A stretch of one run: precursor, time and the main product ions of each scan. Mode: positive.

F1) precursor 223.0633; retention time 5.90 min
mass | RA
---: | ---:
84.960 | 250
176.981 | 224
199.996 | 518
223.063 | 999

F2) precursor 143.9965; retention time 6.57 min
mass | RA
---: | ---:
56.965 | 60
62.929 | 105
70.013 | 108
79.018 | 361
84.960 | 999
88.023 | 213
102.970 | 157
103.955 | 86
116.972 | 72
120.023 | 101
120.965 | 85
120.980 | 61
121.966 | 823
122.019 | 910

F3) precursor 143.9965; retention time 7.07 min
mass | RA
---: | ---:
56.965 | 63
62.929 | 135
70.013 | 105
79.018 | 550
84.960 | 852
88.023 | 230
102.970 | 110
103.955 | 120
116.002 | 43
116.972 | 65
120.965 | 120
120.981 | 42
121.966 | 999
122.019 | 315

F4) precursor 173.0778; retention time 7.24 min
mass | RA
---: | ---:
90.903 | 364
100.024 | 45
131.930 | 428
132.081 | 49
149.940 | 999
150.014 | 175
150.942 | 38
167.951 | 56
173.079 | 973

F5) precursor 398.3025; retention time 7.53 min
mass | RA
---: | ---:
52.727 | 47
56.334 | 61
63.691 | 54
65.809 | 52
72.331 | 55
78.854 | 60
80.948 | 131
136.500 | 71
179.647 | 61
199.491 | 67
398.303 | 999

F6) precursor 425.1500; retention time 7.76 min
mass | RA
---: | ---:
52.025 | 47
56.990 | 46
72.937 | 60
127.874 | 58
179.087 | 61
367.194 | 999
368.198 | 86
383.167 | 226
425.153 | 730

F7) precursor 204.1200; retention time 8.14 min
mass | RA
---: | ---:
72.937 | 37
112.967 | 103
113.964 | 999
122.071 | 35
131.974 | 365
154.990 | 115
162.103 | 34
163.098 | 89
187.098 | 72

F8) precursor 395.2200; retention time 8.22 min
mass | RA
---: | ---:
116.972 | 324
116.985 | 213
131.000 | 112
145.016 | 239
158.995 | 397
170.995 | 133
173.011 | 717
174.990 | 712
177.005 | 390
185.011 | 285
189.005 | 758
191.022 | 184
203.021 | 285
209.083 | 105
313.167 | 300
330.181 | 129
331.177 | 999
349.189 | 649

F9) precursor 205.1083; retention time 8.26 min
mass | RA
---: | ---:
72.937 | 74
113.964 | 999
131.974 | 403
154.990 | 95
163.098 | 83
205.107 | 139

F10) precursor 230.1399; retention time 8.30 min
mass | RA
---: | ---:
58.066 | 67
87.894 | 36
138.982 | 40
143.064 | 41
148.087 | 80
149.083 | 37
172.087 | 46
189.114 | 177
230.142 | 999

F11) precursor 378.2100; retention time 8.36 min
mass | RA
---: | ---:
72.937 | 66
333.151 | 107
335.166 | 476
336.173 | 34
337.182 | 999
338.187 | 134
353.177 | 39
355.193 | 807
356.196 | 72
378.207 | 34

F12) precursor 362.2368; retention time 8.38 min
mass | RA
---: | ---:
65.927 | 62
68.947 | 45
80.948 | 108
158.965 | 97
321.209 | 564
333.010 | 67
339.221 | 999

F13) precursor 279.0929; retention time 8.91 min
mass | RA
---: | ---:
219.057 | 184
279.093 | 999

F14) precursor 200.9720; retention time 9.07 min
mass | RA
---: | ---:
75.100 | 883
117.959 | 861
160.087 | 999
161.095 | 759
184.161 | 670

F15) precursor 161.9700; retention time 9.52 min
mass | RA
---: | ---:
62.945 | 535
63.013 | 521
65.925 | 538
81.044 | 732
94.964 | 598
105.033 | 999
122.084 | 954

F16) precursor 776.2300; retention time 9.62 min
mass | RA
---: | ---:
73.047 | 474
91.057 | 924
149.045 | 182
167.055 | 368
223.064 | 380
225.044 | 218
268.978 | 86
281.051 | 120
285.009 | 512
297.082 | 91
299.061 | 822
341.018 | 87
355.070 | 999
356.070 | 118
359.029 | 514
371.101 | 260
373.081 | 81
429.087 | 185

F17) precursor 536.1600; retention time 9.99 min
mass | RA
---: | ---:
63.959 | 32
73.047 | 72
91.057 | 194
149.045 | 243
167.055 | 460
225.043 | 38
239.094 | 67
281.049 | 142
299.061 | 999
300.061 | 67
344.976 | 152
415.037 | 48

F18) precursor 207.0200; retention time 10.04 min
mass | RA
---: | ---:
115.964 | 999
116.973 | 42
133.975 | 261
156.991 | 44
165.991 | 76
184.001 | 152

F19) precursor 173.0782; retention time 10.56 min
mass | RA
---: | ---:
57.071 | 29
59.049 | 38
118.967 | 120
173.079 | 999

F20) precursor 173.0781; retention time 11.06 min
mass | RA
---: | ---:
59.049 | 24
118.967 | 146
173.078 | 999

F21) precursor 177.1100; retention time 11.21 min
mass | RA
---: | ---:
119.049 | 51
130.095 | 51
135.066 | 56
135.091 | 53
136.087 | 104
150.103 | 73
161.072 | 43
177.114 | 999

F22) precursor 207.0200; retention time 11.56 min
mass | RA
---: | ---:
115.964 | 999
116.972 | 50
133.974 | 265
165.113 | 33
165.991 | 70
184.001 | 140

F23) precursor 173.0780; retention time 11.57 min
mass | RA
---: | ---:
59.050 | 30
69.973 | 19
118.967 | 50
134.821 | 22
141.983 | 24
173.078 | 999

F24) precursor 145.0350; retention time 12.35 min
mass | RA
---: | ---:
62.929 | 79
84.960 | 133
97.008 | 53
103.955 | 46
121.966 | 522
122.019 | 999

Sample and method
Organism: Mus musculus
Mass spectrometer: Q Exactive
Preparation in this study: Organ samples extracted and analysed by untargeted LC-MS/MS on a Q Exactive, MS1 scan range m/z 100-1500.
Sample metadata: sex: female; material: brain
Project: ABX 3D Mouse Plates 22-28
